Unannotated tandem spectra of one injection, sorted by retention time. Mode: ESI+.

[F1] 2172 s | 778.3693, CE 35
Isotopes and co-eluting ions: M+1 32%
strong (>30%): 334.2822 598.4498 602.2971 630.7853 734.0427
medium (5-30%): 296.2787 411.9666 580.1343 759.5505 760.4133

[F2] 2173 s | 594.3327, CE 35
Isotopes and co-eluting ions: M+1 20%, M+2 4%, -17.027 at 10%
strong (>30%): 415.1705

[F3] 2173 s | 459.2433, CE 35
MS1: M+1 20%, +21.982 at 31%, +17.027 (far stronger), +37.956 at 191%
strong (>30%): 361.1943 413.2343 441.1816 444.2615
medium (5-30%): 263.2992 322.9384 327.0648 393.1389 396.0477 450.7390

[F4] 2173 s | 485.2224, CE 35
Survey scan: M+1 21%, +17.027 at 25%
strong (>30%): 146.9908 304.9055 320.0630 321.2579 333.1760 339.0753 430.9058 457.2400 466.4259 467.5275

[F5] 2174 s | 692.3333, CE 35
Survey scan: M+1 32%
strong (>30%): 422.0170 511.4707 530.2392 610.7292 638.6243 670.4351 673.7303 674.4172
medium (5-30%): 336.3724 569.1422

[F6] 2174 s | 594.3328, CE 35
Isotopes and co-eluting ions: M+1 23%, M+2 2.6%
strong (>30%): 415.1899

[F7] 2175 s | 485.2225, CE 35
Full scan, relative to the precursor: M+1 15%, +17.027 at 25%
strong (>30%): 323.2234 333.2508 467.0949
medium (5-30%): 252.9408 338.9467 341.0897 395.2830 441.3723 444.8398 470.0355

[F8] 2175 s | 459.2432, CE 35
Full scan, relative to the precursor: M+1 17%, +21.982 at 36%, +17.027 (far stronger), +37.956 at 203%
strong (>30%): 441.1858
medium (5-30%): 163.0158 246.2067 296.9744 311.8372 333.3368 335.3445 359.2492 379.1541 415.0933

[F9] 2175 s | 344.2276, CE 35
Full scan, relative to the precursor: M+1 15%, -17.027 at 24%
strong (>30%): 327.1428

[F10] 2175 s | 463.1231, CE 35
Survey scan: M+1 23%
strong (>30%): 301.0620

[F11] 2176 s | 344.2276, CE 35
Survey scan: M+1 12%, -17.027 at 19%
strong (>30%): 327.1549

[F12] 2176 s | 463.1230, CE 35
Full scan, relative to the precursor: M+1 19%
strong (>30%): 301.0916

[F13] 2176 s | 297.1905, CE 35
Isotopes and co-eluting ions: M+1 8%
strong (>30%): 102.9073 132.9510 146.9274 177.0341
medium (5-30%): 88.9892 190.8170 209.1339 221.0383 253.1821 279.0453

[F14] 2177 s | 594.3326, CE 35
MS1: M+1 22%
strong (>30%): 415.3259 416.2108
medium (5-30%): 577.1566
weak (<5%): 457.2115 559.1058

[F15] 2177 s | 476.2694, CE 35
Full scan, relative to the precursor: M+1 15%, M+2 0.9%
strong (>30%): 297.1219 298.1080 299.2007

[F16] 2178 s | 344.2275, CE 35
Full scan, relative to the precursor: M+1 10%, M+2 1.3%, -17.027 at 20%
strong (>30%): 327.1568

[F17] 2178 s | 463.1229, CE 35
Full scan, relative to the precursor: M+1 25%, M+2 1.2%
strong (>30%): 301.0989

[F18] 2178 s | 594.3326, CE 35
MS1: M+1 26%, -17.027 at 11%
strong (>30%): 415.2432 416.2081
medium (5-30%): 577.2072
weak (<5%): 559.1995

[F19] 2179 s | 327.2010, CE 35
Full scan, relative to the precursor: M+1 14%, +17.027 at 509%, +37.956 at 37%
strong (>30%): 133.0918 177.0637
medium (5-30%): 220.9891 239.0859 283.1729 309.1017
weak (<5%): 131.0941 195.0439 264.9907

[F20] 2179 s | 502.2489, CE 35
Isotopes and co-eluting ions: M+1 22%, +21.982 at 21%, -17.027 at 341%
strong (>30%): 301.7828 426.9620 472.2862 484.2742 485.2048 493.2498
medium (5-30%): 340.1536 396.2169 425.1927 471.0187

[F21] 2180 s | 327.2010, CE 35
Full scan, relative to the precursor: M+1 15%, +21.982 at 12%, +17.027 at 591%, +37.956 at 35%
strong (>30%): 132.9622 177.0565
medium (5-30%): 221.1234 239.1169 283.2169 309.0873
weak (<5%): 195.1458 265.0909

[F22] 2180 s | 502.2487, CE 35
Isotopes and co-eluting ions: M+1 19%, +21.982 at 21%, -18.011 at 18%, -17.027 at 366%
strong (>30%): 314.2711 427.1041 484.1597 485.1255
medium (5-30%): 322.0491 340.1998 371.1719 466.3812 472.2978 477.9735

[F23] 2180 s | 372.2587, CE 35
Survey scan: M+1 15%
strong (>30%): 327.1728

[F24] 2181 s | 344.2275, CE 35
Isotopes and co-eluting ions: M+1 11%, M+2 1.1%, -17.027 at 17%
strong (>30%): 328.2664
medium (5-30%): 327.4051
weak (<5%): 166.0910 183.0083

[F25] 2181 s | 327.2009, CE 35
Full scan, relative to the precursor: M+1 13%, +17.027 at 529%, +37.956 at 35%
strong (>30%): 133.0374 177.0450
medium (5-30%): 220.9995 239.1857 283.1382 309.1317
weak (<5%): 195.1851 265.0272

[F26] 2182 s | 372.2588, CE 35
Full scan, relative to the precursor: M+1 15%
strong (>30%): 327.1859

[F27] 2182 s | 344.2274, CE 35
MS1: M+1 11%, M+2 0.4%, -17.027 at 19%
strong (>30%): 328.1736
medium (5-30%): 327.2386
weak (<5%): 165.1098 166.0543 183.2038

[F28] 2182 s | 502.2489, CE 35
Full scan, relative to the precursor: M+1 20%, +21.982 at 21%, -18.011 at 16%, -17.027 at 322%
strong (>30%): 484.2527 487.3003
medium (5-30%): 269.2396 285.1507 324.3983 427.2583 440.7940 466.7269 473.7954 485.2302

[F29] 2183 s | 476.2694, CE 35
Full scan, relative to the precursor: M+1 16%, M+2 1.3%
strong (>30%): 297.0999

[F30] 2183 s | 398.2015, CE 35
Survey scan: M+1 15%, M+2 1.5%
strong (>30%): 219.1647 295.0275
medium (5-30%): 137.1657 182.8572 188.9182 258.9113 269.2544 293.9113 371.2338 380.2867

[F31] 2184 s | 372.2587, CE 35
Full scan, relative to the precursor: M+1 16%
strong (>30%): 327.2191

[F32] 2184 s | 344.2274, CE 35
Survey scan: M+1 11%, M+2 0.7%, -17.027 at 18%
strong (>30%): 327.3872 328.1691
medium (5-30%): 148.1193 164.9868 166.0060 183.0295
weak (<5%): 147.1900 310.3152

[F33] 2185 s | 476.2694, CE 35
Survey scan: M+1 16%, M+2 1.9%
strong (>30%): 297.1319

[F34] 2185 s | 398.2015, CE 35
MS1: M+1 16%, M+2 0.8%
strong (>30%): 219.0077 294.9798 380.2461 381.1766
medium (5-30%): 145.0640 165.0009 183.0740 223.1425 258.7648 338.0685

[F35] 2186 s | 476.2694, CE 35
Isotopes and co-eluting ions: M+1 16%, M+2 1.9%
strong (>30%): 297.1038 298.0661
weak (<5%): 147.0907 315.1291

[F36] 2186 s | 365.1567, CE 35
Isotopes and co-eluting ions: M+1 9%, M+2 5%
strong (>30%): 201.0348 275.2047 305.1092 321.1403 328.1966 346.2017 346.9756 355.4024
medium (5-30%): 299.2096 319.2455

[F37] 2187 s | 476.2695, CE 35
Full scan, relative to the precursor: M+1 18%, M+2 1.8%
strong (>30%): 297.0794
weak (<5%): 147.0400 279.1114

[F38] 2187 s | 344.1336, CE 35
strong (>30%): 327.1656
medium (5-30%): 146.9647 164.9629
weak (<5%): 180.0730 181.9264 309.1176

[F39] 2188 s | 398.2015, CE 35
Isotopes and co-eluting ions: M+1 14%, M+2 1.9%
strong (>30%): 219.0901 229.0816 294.3504 354.0241 381.0926
medium (5-30%): 213.2146 265.1293 349.0222 380.0339 389.2833

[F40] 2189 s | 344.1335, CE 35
strong (>30%): 146.9893 164.9894 327.1740
medium (5-30%): 180.0281 309.0449
weak (<5%): 181.9993

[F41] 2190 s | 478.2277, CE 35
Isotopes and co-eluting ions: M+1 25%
strong (>30%): 263.0568 297.1704 298.1175 299.1865 316.1909 424.8126
medium (5-30%): 280.9113 442.1834 442.9151 460.1018

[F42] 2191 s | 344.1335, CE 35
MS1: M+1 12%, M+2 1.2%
strong (>30%): 146.9425 164.9688 327.1626
medium (5-30%): 180.0514 181.9627 309.0301
weak (<5%): 308.1363

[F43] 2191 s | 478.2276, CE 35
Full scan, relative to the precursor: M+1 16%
strong (>30%): 263.1424 280.8705 297.1312 298.1195 299.2554 316.0681 424.9580
medium (5-30%): 424.1610 441.5367 460.0830

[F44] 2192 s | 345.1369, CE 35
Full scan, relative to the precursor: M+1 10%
strong (>30%): 146.9969 148.0377 165.0104 166.0618 309.9814
medium (5-30%): 180.0079 183.0047 309.0652 327.1038 328.2358

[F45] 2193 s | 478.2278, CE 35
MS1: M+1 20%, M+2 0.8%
strong (>30%): 263.1035 316.2425 442.8394
medium (5-30%): 173.1050 281.0358 297.1177 298.0718 299.2193 424.9221 442.0188

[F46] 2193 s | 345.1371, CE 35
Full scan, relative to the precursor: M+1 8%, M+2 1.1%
strong (>30%): 146.9220 147.9594 164.9839 166.0169 309.8889
medium (5-30%): 180.0263 180.9848 181.9251 327.2612 328.2663

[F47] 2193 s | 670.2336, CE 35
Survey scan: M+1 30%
strong (>30%): 489.2991 490.3223
medium (5-30%): 296.2389 344.0702 442.1911 491.3824 597.1439 603.4039 651.4178 652.2546

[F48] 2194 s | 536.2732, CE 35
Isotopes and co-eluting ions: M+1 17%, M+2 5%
strong (>30%): 321.0428 482.9970
medium (5-30%): 482.1443
weak (<5%): 232.9652 338.7194 500.1629 500.8363

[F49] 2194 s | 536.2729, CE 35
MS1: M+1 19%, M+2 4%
strong (>30%): 321.0910 483.0461
medium (5-30%): 482.4404
weak (<5%): 233.0271 338.6927 500.4672 501.1199 518.2601

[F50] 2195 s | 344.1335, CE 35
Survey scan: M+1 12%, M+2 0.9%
strong (>30%): 146.9359 147.9419 164.9704 165.9604
medium (5-30%): 180.0302 181.0163 181.8433 183.0284 309.2416 309.8638

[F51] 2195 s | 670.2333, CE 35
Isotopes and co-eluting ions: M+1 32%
strong (>30%): 489.4666 490.3273
medium (5-30%): 442.1717 491.3447 493.3248 506.3475 626.8654 651.4028 652.3792
weak (<5%): 494.4139

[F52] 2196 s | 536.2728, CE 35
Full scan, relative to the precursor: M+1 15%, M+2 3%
strong (>30%): 321.0658 482.9851
medium (5-30%): 482.3419
weak (<5%): 233.0256 338.9802

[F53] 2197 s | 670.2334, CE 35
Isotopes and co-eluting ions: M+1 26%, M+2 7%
strong (>30%): 489.3447 490.2685
medium (5-30%): 491.2364 651.5513 652.2973
weak (<5%): 281.1758 295.3115 393.3763 442.0247 507.3116

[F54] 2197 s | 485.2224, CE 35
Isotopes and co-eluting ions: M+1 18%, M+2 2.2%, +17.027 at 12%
strong (>30%): 146.8203 320.9857 338.7796 466.7414
medium (5-30%): 308.7114 320.2966 322.9225 354.1548 355.2668 467.4662

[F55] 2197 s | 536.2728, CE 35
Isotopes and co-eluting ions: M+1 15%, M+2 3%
strong (>30%): 321.0529 322.1659 483.8757
medium (5-30%): 501.6519 519.3559
weak (<5%): 234.1158 339.8022

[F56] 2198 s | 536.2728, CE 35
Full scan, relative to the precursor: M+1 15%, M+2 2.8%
strong (>30%): 321.0832 322.0765 483.0892 483.9774
medium (5-30%): 500.8646 501.7900
weak (<5%): 339.1130 340.1036 482.2164 519.2265

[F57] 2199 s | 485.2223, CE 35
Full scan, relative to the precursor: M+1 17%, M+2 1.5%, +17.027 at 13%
strong (>30%): 147.0168 304.9307 321.0409 322.9698 338.8956 353.2456 466.6879 467.3346
medium (5-30%): 308.7668 448.8372

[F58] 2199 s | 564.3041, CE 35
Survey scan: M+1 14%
strong (>30%): 321.0740
medium (5-30%): 232.9902 482.8644
weak (<5%): 189.0203 191.0675

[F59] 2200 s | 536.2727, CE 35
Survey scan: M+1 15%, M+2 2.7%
strong (>30%): 321.0673 322.0815 482.9476 483.8903
medium (5-30%): 500.9026 501.9254
weak (<5%): 233.1271 338.8218 339.9066 482.2454

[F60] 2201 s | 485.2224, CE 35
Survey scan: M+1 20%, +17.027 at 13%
strong (>30%): 146.8517 308.9542 320.1804 321.0160 323.0746 338.7767 355.3192 467.1988
medium (5-30%): 334.8249 441.3629

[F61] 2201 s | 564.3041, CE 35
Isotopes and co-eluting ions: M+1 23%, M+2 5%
strong (>30%): 321.0216
medium (5-30%): 233.0496 482.8760
weak (<5%): 189.0108

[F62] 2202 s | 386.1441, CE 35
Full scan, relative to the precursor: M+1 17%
strong (>30%): 224.0448 340.2354 341.3467 359.0713 368.4331
medium (5-30%): 183.0821 205.9220 342.1415 358.1990 363.9118

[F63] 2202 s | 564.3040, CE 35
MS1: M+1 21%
strong (>30%): 321.0201
medium (5-30%): 232.8629 482.9861
weak (<5%): 189.0319 191.0853 482.3506

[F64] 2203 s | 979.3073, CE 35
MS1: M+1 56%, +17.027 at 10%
strong (>30%): 287.1222 961.3254

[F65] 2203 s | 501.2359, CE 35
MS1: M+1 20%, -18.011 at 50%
strong (>30%): 191.9981 275.0517 457.2159 483.3535
medium (5-30%): 177.0750 325.0888 399.9953 438.0984 455.3719 481.3767

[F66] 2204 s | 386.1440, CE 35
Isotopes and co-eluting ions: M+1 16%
strong (>30%): 340.3158 341.1500
medium (5-30%): 200.8284 224.2769 287.3532 310.3339 312.0421 342.2001 368.2763 377.9037

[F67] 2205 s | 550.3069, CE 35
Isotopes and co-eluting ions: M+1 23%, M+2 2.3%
strong (>30%): 371.1639
medium (5-30%): 297.1269
weak (<5%): 321.0553

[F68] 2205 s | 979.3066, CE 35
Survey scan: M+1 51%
strong (>30%): 287.2716 448.9355 641.6001 960.7825
medium (5-30%): 933.1299 943.6442

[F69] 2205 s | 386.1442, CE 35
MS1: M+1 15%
strong (>30%): 341.1974
medium (5-30%): 292.9137 314.2371 342.1186 368.1381
weak (<5%): 210.0692 223.1508 224.0645 263.9215 369.0595

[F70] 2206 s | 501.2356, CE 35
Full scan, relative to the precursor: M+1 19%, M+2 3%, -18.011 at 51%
strong (>30%): 168.1201 176.9685 191.1818 339.4108 457.5013 483.2321
medium (5-30%): 275.2384 391.1882 406.9163 455.2993

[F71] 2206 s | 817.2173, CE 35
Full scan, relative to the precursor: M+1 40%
strong (>30%): 287.0497

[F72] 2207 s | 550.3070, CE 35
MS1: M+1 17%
strong (>30%): 371.1324
medium (5-30%): 297.1070
weak (<5%): 321.1317

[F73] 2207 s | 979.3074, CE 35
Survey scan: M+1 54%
strong (>30%): 287.1179
medium (5-30%): 395.3733 473.2368 549.0978 757.0833 817.1297

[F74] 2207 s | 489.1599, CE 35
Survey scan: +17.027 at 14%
strong (>30%): 235.0829 335.1566 341.2464 342.0437 471.1705
medium (5-30%): 148.0219 177.2145 236.0118 296.1632 324.0789

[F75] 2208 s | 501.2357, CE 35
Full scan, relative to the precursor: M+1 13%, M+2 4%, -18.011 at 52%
strong (>30%): 192.2255 483.1610
medium (5-30%): 177.0009 191.0876 321.2351 425.4037 455.3077 456.8438 465.5474 484.3513

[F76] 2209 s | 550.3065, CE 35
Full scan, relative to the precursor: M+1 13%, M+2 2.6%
strong (>30%): 371.1727
medium (5-30%): 297.2659

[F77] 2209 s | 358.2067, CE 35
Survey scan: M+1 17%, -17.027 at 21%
strong (>30%): 341.2040
medium (5-30%): 312.3292 313.1893 316.1778 325.1572
weak (<5%): 146.9129 197.2109 287.2782 297.1759 323.0864

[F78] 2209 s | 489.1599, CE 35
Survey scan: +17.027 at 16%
strong (>30%): 324.0880 327.2483 335.0773 341.1411 342.0955 471.4237
medium (5-30%): 206.9979 235.2179 235.9790 470.7857

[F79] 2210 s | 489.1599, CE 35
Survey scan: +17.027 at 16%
strong (>30%): 297.2357 311.0168 312.2090 315.1174 327.3275 329.3080 447.0284 473.2517
medium (5-30%): 419.2509 455.3002

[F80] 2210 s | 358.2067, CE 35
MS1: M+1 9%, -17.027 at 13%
strong (>30%): 341.1499

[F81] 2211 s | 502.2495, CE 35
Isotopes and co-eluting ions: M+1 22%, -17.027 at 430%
strong (>30%): 191.0796 484.1712
medium (5-30%): 209.1124 352.9095 466.2556 485.2015
weak (<5%): 195.2039 322.2273 352.2507

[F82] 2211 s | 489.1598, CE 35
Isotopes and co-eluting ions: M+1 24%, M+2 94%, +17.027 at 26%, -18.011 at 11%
strong (>30%): 341.1287 342.1876 471.3480
medium (5-30%): 234.9370 235.9971 323.0265 324.0197 327.0974 335.2723 453.5240

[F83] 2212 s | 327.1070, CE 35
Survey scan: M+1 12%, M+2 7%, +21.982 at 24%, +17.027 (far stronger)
strong (>30%): 215.1216 270.1948 298.3592 299.3738 309.3080
medium (5-30%): 132.9283 165.0047 232.9743 267.8657 269.0620

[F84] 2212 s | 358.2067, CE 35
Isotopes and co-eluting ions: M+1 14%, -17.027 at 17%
strong (>30%): 341.1060

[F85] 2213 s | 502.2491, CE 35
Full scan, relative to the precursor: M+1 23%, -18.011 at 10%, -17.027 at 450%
strong (>30%): 191.0529 484.1319
medium (5-30%): 209.0927 352.8774 466.3121 485.0226
weak (<5%): 195.0171 340.2832 351.9119 448.0982

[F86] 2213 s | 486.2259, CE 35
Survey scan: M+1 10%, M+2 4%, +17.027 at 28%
strong (>30%): 341.1863
medium (5-30%): 145.9500 147.0941 206.9010 235.0884 295.0919 321.9977 323.0703 338.8963 468.1510

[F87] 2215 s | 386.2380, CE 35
strong (>30%): 341.1188
medium (5-30%): 323.1306
weak (<5%): 234.9723

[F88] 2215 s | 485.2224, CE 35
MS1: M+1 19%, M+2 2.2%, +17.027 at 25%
strong (>30%): 325.2419 335.1392 342.1929
medium (5-30%): 295.0632 324.2410 341.0984 443.1837 468.4930 469.2274 478.4486

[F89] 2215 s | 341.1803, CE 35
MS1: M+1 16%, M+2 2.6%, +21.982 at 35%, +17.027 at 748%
strong (>30%): 102.9994 133.0111 147.0627 235.0381 295.1677 323.0396
medium (5-30%): 177.0474 190.9833 207.1224 221.0728

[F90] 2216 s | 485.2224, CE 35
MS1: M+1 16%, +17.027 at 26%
strong (>30%): 325.2308 335.2379 342.2240 469.1519
medium (5-30%): 235.1560 236.0675 306.9725 341.1176 443.1784 451.2629

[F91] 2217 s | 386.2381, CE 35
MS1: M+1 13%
strong (>30%): 341.0760
medium (5-30%): 323.0464
weak (<5%): 234.9498

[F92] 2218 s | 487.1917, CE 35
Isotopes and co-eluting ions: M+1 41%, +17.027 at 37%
strong (>30%): 325.2065 341.1402 342.2014 468.3967
medium (5-30%): 253.2667 335.0723 355.2163 406.4012 440.4212 469.2406

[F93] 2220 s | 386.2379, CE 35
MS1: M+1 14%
strong (>30%): 341.1172
medium (5-30%): 323.0348
weak (<5%): 235.0727

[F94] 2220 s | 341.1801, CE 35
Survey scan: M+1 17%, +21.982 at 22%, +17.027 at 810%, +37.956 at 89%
strong (>30%): 103.0565 133.0315 147.0203 235.0089 295.1300 323.1370
medium (5-30%): 177.0351 191.0135 207.0628 253.1313

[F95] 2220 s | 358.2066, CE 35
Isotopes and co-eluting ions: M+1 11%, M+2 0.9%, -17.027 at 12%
strong (>30%): 342.1632
medium (5-30%): 341.3798
weak (<5%): 329.2823

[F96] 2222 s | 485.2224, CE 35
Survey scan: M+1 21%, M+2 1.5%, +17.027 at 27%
strong (>30%): 333.0121 335.1531 467.2110
medium (5-30%): 275.0974 314.2747 321.0283
weak (<5%): 287.3352 308.8238 438.3728 439.1189

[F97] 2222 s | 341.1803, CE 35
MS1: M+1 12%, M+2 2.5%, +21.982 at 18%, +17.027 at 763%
strong (>30%): 102.9687 132.9423 146.9887 235.0181 295.0485 323.0363
medium (5-30%): 176.9749 190.9513 207.1109 221.0251

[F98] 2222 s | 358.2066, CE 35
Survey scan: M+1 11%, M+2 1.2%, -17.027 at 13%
strong (>30%): 342.2460
weak (<5%): 329.2300

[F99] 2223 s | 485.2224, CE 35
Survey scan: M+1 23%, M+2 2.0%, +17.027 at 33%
strong (>30%): 335.0680
medium (5-30%): 333.1906 467.1772
weak (<5%): 228.2246 297.1693 315.2165 316.9008 323.3491 353.2270 455.4927

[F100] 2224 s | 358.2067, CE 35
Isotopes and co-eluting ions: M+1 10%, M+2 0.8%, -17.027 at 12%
strong (>30%): 342.2307

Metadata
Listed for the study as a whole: Petroselinum crispum, blank sample
Instrument: LTQ-FT (Thermo Fisher Scientific)
Sample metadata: treatment: greenhouse grown, 34S labeled; cultivar: Paramount; tissue: shoot
Dataset: LC-MS analysis of parsley
Accession: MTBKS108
